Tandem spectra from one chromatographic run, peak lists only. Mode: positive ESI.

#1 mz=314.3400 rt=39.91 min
109.1098 484
112.1405 333
129.1025 470
144.0843 432
163.0775 348
184.1464 258
211.2635 264
242.2706 562
256.2600 999
257.3228 559
266.3173 278
272.2567 887
282.3096 426
286.2396 375

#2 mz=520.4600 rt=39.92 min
406.4984 329
407.4845 999
408.4873 280

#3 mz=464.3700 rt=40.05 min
419.4216 999
447.4013 92

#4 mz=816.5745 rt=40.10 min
184.1485 78
482.4586 45
631.8741 545
662.7213 84
675.7527 65
704.8336 41
731.6198 42
757.8086 43
780.9075 144
782.8843 295
798.7694 999
799.7645 113

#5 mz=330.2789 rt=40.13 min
169.1947 54
233.9561 41
267.2423 78
272.3329 78
285.3582 95
288.2822 56
289.1256 83
295.2924 52
312.2827 999
313.3481 745

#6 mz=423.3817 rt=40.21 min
109.1331 111
124.9723 132
151.1913 372
165.1398 111
167.1989 111
177.1846 127
195.1812 198
209.1879 152
237.2510 194
265.2965 282
279.2976 258
293.3623 238
321.3589 340
391.4695 999

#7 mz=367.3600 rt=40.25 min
99.0315 218
125.1333 569
139.1460 229
153.1757 287
205.1859 707
207.2196 192
213.2148 359
225.2835 699
233.2556 298
307.2080 325
311.3757 999

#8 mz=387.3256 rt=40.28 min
173.0962 65
201.1481 999
201.8299 106
219.1835 90
331.3183 43
369.4360 77
370.4023 54

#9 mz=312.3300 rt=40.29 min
83.0704 472
135.1740 583
135.8683 433
137.1693 725
149.1401 488
191.2348 672
194.2425 841
227.2355 559
228.2849 470
241.9714 662
253.3178 579
269.2348 837
302.9521 999

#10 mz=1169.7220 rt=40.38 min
645.9180 401
798.0229 523
878.8922 945
912.6350 413
924.9779 623
965.9785 463
1016.3545 564
1053.7584 383
1072.6366 399
1082.9929 484
1084.8997 999
1088.5720 433
1096.1010 577
1151.7313 386

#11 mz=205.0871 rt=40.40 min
105.0869 64
123.1543 93
135.1463 585
144.1703 81
145.1403 193
146.0295 180
147.0907 75
149.1772 999
163.1471 374

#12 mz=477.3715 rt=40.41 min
137.1390 162
165.2000 257
204.1349 192
351.3023 142
361.4362 188
365.4493 189
392.6741 129
401.4695 151
417.5003 417
421.4012 940
441.5184 497
447.5232 193
458.6696 521
460.4658 999

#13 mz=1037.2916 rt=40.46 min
668.9183 198
854.7246 201
875.7476 188
908.0702 215
921.9413 491
952.7391 499
956.3370 322
978.8547 205
979.9303 242
1000.9983 398
1002.0155 347
1013.5559 225
1020.1161 999
1027.8745 246

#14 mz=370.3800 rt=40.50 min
102.1314 140
113.0884 96
118.0435 147
137.1736 89
160.0021 92
194.9884 240
270.3264 104
285.3057 149
295.3095 409
311.2548 146
323.3998 170
329.1016 999
334.3880 97
341.6609 289

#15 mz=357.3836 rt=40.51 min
163.1600 97
203.1392 131
231.2827 193
247.3126 106
259.2855 190
283.3140 188
296.8524 295
298.3209 125
300.3755 441
301.3770 619
311.7424 364
313.0892 999
338.8195 562
341.2884 136

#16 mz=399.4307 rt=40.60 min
129.1315 42
189.1585 45
199.1458 131
231.2076 225
255.2273 185
273.2744 261
299.2624 999
343.4229 67
369.4574 130
371.4174 51
380.7977 93
382.4513 257

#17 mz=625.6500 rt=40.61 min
315.3823 486
437.4236 112
481.5111 129
509.5795 190
524.6361 137
551.6712 138
565.4843 333
567.6943 277
568.8526 163
569.6263 501
593.6129 168
607.0408 132
607.7167 999
608.5219 182

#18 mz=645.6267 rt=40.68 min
334.4059 999
532.5411 55
533.5752 183
598.7491 99
627.6503 55

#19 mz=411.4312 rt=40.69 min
123.1612 200
127.1268 163
201.2198 178
217.1218 326
239.2904 198
243.2555 136
299.3573 392
341.4034 150
352.3868 235
355.3391 886
356.2422 272
369.4319 566
375.4595 495
394.4539 999

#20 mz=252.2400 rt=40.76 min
138.1503 999
140.1840 599
153.1459 893
155.1461 204
210.2196 44

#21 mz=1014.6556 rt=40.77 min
510.7359 148
528.6689 999
690.6201 253
852.2089 64
852.9312 423
996.9135 140
997.9341 105

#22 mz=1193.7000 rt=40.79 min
900.9142 155
901.9202 429
902.8920 999
1175.9996 63

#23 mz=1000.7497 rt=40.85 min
257.1649 107
299.3551 777
359.3994 628
387.3927 723
431.4750 156
447.4658 80
491.7469 56
729.7826 116
817.6831 61
915.8262 57
937.9481 74
942.9263 58
983.0493 359
984.0784 999

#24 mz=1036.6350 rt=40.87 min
874.8457 999
875.8810 161

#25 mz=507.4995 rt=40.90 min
227.2646 256
255.2959 309
447.4684 61
460.6824 48
489.5610 999
490.4391 67
499.0486 288

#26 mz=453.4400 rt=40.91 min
123.1355 70
143.0926 999
225.2423 107
239.2983 45
243.2595 55
351.4184 50
379.3729 46
381.4301 193
397.4442 190
406.6667 58
409.3715 43
411.4619 83
434.5149 150
436.5319 529

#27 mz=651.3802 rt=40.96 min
184.0732 181
483.1927 108
539.2551 999
595.3175 517
651.3807 113

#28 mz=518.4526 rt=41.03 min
251.2803 47
264.3301 196
291.2380 114
363.4412 150
364.4386 44
405.4813 215
406.4764 999
407.2871 91
473.4686 161
500.6028 178
501.5374 259
502.5421 60

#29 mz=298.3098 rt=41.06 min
297.3345 116
298.2119 5
298.2267 8
298.2422 8
298.2691 9
298.3103 999
298.3466 240

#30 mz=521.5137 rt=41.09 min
255.2994 40
433.7341 69
485.5628 156
503.5979 999
504.5824 263

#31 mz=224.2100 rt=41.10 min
124.1588 909
127.1599 59
138.1486 999
166.2069 41
181.2157 155
206.2621 204
207.2189 113

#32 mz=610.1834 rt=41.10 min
149.0447 416
167.0552 160
221.0840 490
225.0427 62
239.0946 320
268.9785 44
281.0507 245
285.0093 999
299.0614 446
344.9758 152
355.0694 971
400.9843 181
415.0362 72
418.9948 176

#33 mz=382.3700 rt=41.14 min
83.1011 124
97.1355 417
111.1175 268
115.1470 166
125.1546 198
151.1173 196
253.2857 126
269.3195 144
311.0513 999
326.3801 124
337.3973 276
341.4123 526
353.8020 124

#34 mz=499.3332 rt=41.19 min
387.2082 129
443.2704 999
499.3333 178

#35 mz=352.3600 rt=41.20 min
95.0717 215
124.1668 115
128.1281 217
184.1799 999
227.2211 138
241.1942 79
269.2530 119
283.0473 100
297.1149 112
336.2182 89

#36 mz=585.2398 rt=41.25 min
211.2265 191
340.0799 130
566.8495 88
568.2608 999

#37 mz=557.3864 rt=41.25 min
109.1011 43
123.0795 47
123.1176 46
295.1457 208
363.1735 55
389.1884 77
445.2496 999
501.3121 752
538.5646 59

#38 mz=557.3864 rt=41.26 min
445.3979 82
500.4147 56
501.4641 999
538.6672 214
539.6072 370
540.5925 66

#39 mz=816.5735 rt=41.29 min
184.0488 125
462.3715 49
631.7585 885
662.6482 102
675.7517 83
756.7174 43
757.8530 51
780.7445 177
782.8094 235
798.7900 999
799.8761 136

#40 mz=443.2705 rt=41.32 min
387.3731 999
425.5092 91

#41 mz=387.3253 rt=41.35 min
173.1220 72
201.2450 999
219.2788 74
331.2915 59

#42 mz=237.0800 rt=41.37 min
116.9680 524
134.9785 82
195.0360 999
237.0829 139

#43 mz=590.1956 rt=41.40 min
95.0123 47
95.0855 56
102.0953 50
109.1014 75
133.0843 90
291.2331 74
347.6872 52
363.2726 50
590.1935 999

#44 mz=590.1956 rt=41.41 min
516.6678 98
527.3338 89
529.5980 171
530.6245 130
531.7210 130
532.6313 81
533.5732 111
534.5351 80
545.6476 94
554.8027 92
557.6230 108
571.6650 794
572.6591 801
573.5710 999

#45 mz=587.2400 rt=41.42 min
211.1680 159
212.2681 50
342.2145 70
531.5587 44
568.7445 46
570.1665 999

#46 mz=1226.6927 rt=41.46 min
341.3446 117
625.5320 443
674.0046 86
853.6962 178
864.8374 85
874.5249 124
877.8735 103
878.7264 282
890.3654 98
902.7400 87
909.8024 999
1141.9302 147
1206.6187 95
1209.5837 83

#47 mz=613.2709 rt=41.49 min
300.3559 195
314.3611 219
355.2469 315
356.1393 538
357.1477 621
358.1349 741
488.5901 494
527.8795 126
555.5886 220
556.4598 137
557.5677 452
594.6567 672
595.5947 999
596.4911 329

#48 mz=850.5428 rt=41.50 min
309.3750 173
652.6978 200
665.7681 458
763.7096 999
765.8524 231
767.6338 152
790.7789 233
791.7881 254
792.7139 145
814.9081 146
816.8258 173
832.1544 314
832.8851 780
833.7653 228

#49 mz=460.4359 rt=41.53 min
111.1354 57
113.1382 269
131.0663 999
342.7097 49
359.6522 65
404.4561 107
443.5367 113

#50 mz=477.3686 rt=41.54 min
109.1068 148
123.1052 172
151.0818 187
179.1321 85
207.0581 108
225.2345 92
309.3694 129
393.4460 161
407.4608 121
417.3310 355
419.3452 342
433.6971 164
460.4617 999
468.7511 89

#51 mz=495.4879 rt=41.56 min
155.1669 49
340.6518 46
437.5370 114
439.3176 422
440.3373 76
462.7606 52
463.5684 83
476.6813 138
477.5793 999
478.5522 167
480.7228 128

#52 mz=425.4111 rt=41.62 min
141.1559 328
155.1766 113
207.2387 67
253.3089 84
270.2962 126
285.3528 71
299.3469 131
326.7774 96
340.3700 114
365.4484 395
369.3598 999
395.6551 78

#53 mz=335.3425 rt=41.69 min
109.1497 909
111.1251 569
137.1400 490
138.1320 308
149.1561 678
155.1476 181
163.1743 411
164.1846 171
181.2006 230
191.1744 999
209.2377 750
249.7957 221
291.3634 229
318.3908 378

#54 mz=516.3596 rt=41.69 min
97.8542 168
109.1009 249
110.0093 168
123.0803 331
149.0598 292
233.1514 797
362.7711 168
403.2028 278
404.2064 999
460.2630 624
460.3109 617
486.4301 796
498.4473 264
498.4731 306

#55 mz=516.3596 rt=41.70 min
155.0791 76
169.2150 75
404.4264 65
430.7048 69
440.8667 67
458.5293 177
459.4401 172
460.4385 999
461.2496 71
472.5247 80
484.5246 86
486.7349 108
497.9037 206
500.5778 50

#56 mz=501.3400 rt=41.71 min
388.2107 41
389.2158 54
444.2733 300
445.2771 999
501.3409 345

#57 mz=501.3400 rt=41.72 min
443.4788 132
444.4679 952
445.4258 999
446.1770 84

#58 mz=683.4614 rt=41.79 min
146.9817 174
155.0099 100
211.0363 46
283.2628 100
284.2661 44
300.3265 71
314.3413 781
370.4033 999
500.4428 988
552.6002 62
624.4358 449

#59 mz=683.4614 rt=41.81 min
552.7974 54
623.7775 78
624.6374 999
625.5873 71
664.7459 65
665.7596 181
666.6337 117

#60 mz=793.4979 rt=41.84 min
337.3407 45
359.3543 54
431.3158 213
457.3291 999
483.3795 367
775.7206 118

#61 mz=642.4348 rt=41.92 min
123.1167 55
153.0684 40
159.0812 48
171.1381 91
227.2003 73
255.2312 168
304.9744 49
314.3412 356
315.3442 256
328.3569 999
329.3606 441
348.8905 54
586.3779 50

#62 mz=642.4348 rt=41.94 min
413.3939 125
501.4937 361
519.4834 999
624.6747 102
625.5640 702

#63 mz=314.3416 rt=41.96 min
57.0021 404
111.1370 432
202.2597 555
298.0283 999

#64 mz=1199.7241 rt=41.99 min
647.4888 293
778.9078 308
865.7086 649
908.8760 255
1010.4075 273
1046.0251 373
1069.1228 502
1078.0558 410
1083.0712 255
1098.0260 350
1114.9044 353
1141.3306 999
1156.3240 298
1182.0638 932

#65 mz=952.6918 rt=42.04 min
227.2715 633
227.9383 111
255.3223 999
255.9335 115
935.9287 157

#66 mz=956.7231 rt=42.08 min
227.2309 723
255.2676 999
299.3101 48
387.4097 44
939.9933 71

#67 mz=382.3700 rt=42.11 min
144.0386 58
224.1073 54
251.1184 60
306.1772 80
327.3043 68
348.6672 129
355.4226 999

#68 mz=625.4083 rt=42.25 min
245.1528 77
383.3404 45
500.6067 103
501.4933 384
503.5113 260
519.4768 554
523.6093 97
524.6696 59
569.5938 56
606.7848 77
607.5767 999

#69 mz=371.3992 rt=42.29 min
116.9678 192
195.0359 999
203.1428 50
268.9502 74
285.0091 84
300.3261 41
301.3285 98
310.9969 58
329.0068 50
343.3763 239
353.3604 122
355.0704 63

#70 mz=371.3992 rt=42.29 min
203.2616 60
329.1367 171
342.3934 41
353.4144 286
355.2249 999

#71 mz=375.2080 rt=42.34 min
263.0830 160
319.1454 714
375.2078 999

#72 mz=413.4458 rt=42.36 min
195.1420 42
227.2875 58
285.2298 49
298.8998 61
300.3753 47
326.6635 50
331.4070 53
354.3066 245
356.4279 45
378.7540 83
397.4726 999
398.4005 61
406.2258 60

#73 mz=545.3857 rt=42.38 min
307.3381 63
308.2941 131
433.5137 51
487.4624 999
490.5715 87
500.7269 92
527.7131 347
528.6575 427
529.5751 424

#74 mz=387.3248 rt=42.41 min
173.2092 98
201.2146 999
201.8195 160
217.2707 55
369.4381 66

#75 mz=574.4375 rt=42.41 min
311.3871 280
339.4059 196
349.3132 104
461.5055 551
462.5034 222
486.9161 135
487.5354 999
516.8585 116
529.7528 202
530.7551 95
537.7435 125
555.6846 404
556.7536 328
557.6399 117

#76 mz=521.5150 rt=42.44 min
123.1639 207
197.1633 165
209.2210 255
211.2703 271
264.2936 311
357.3807 175
391.2404 174
462.8423 392
465.4335 588
475.6903 313
485.6621 762
491.5652 275
504.6669 999
506.7194 166

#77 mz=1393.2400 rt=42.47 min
675.8951 425
700.6843 700
806.7659 429
1007.7959 301
1049.2292 278
1059.0636 694
1065.8822 291
1072.7877 456
1111.0469 289
1124.6260 569
1291.5488 900
1331.9114 631
1361.4933 999
1375.1458 533

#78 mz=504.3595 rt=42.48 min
392.3419 65
448.4955 999
459.6616 44
485.9115 175
486.7245 414

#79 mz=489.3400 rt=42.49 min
137.0959 65
139.1112 40
319.1446 49
320.1493 125
321.1520 112
375.2073 107
376.2112 676
377.2141 999
432.2737 102
433.2773 253

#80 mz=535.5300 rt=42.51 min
281.1627 199
299.3212 74
423.4604 83
475.1141 47
475.7556 80
479.4146 999
490.5278 515
499.6718 132
503.2848 306
519.2078 814

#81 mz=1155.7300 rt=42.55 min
739.1128 308
836.0210 207
843.5582 693
1002.0605 258
1033.5366 177
1035.9194 530
1051.6235 467
1079.9927 278
1098.0155 536
1109.9603 258
1112.0636 609
1125.7338 446
1135.4191 181
1138.1378 999

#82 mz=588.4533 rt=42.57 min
475.5047 182
476.5518 197
487.5876 540
488.5449 297
489.5177 841
507.1929 212
520.6967 183
530.6739 191
532.5953 182
543.7009 160
569.7998 273
570.6420 840
571.5916 247
579.5687 999

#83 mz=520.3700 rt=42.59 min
252.2682 108
264.2683 999
282.2789 206

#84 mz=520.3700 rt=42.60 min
195.0678 41
265.1789 43
282.3467 109
407.4414 112
501.6859 98
502.6530 999
503.4807 152

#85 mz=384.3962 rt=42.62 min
96.1178 350
103.1268 352
128.1176 175
175.1828 513
223.2771 84
224.9265 149
252.2526 149
257.2631 254
271.2937 830
291.7564 172
349.9479 349
356.3314 999
357.3173 88
368.8058 146

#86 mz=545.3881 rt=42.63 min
275.3175 80
433.7047 114
461.1386 138
485.5652 94
488.5760 126
489.5367 754
490.4071 68
502.3910 123
509.7335 92
514.8508 73
526.8247 138
527.6797 999
528.6375 184
536.0811 70

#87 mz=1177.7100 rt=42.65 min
884.9497 148
885.9714 475
886.8962 999
1160.0452 60

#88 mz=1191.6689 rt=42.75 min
170.9963 60
261.0279 999
279.0385 345
321.0489 161
380.2468 148
392.2470 41
542.2995 665
900.5801 641
1147.6852 47
1191.6742 78

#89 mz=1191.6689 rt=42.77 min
542.4565 247
780.7777 93
882.8073 47
900.8798 999
1174.0122 151

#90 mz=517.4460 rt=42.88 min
405.4710 999
406.1919 86

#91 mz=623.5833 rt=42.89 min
286.3173 999
511.4258 42
547.6987 400
567.4493 343
605.7619 132
606.7198 45

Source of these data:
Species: Homo sapiens
MS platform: LTQ Orbitrap Velos
Material: primary human airway epithelial cells
Treatment: mock infection
Method: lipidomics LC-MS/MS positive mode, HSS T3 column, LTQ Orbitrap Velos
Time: 36 h
Study: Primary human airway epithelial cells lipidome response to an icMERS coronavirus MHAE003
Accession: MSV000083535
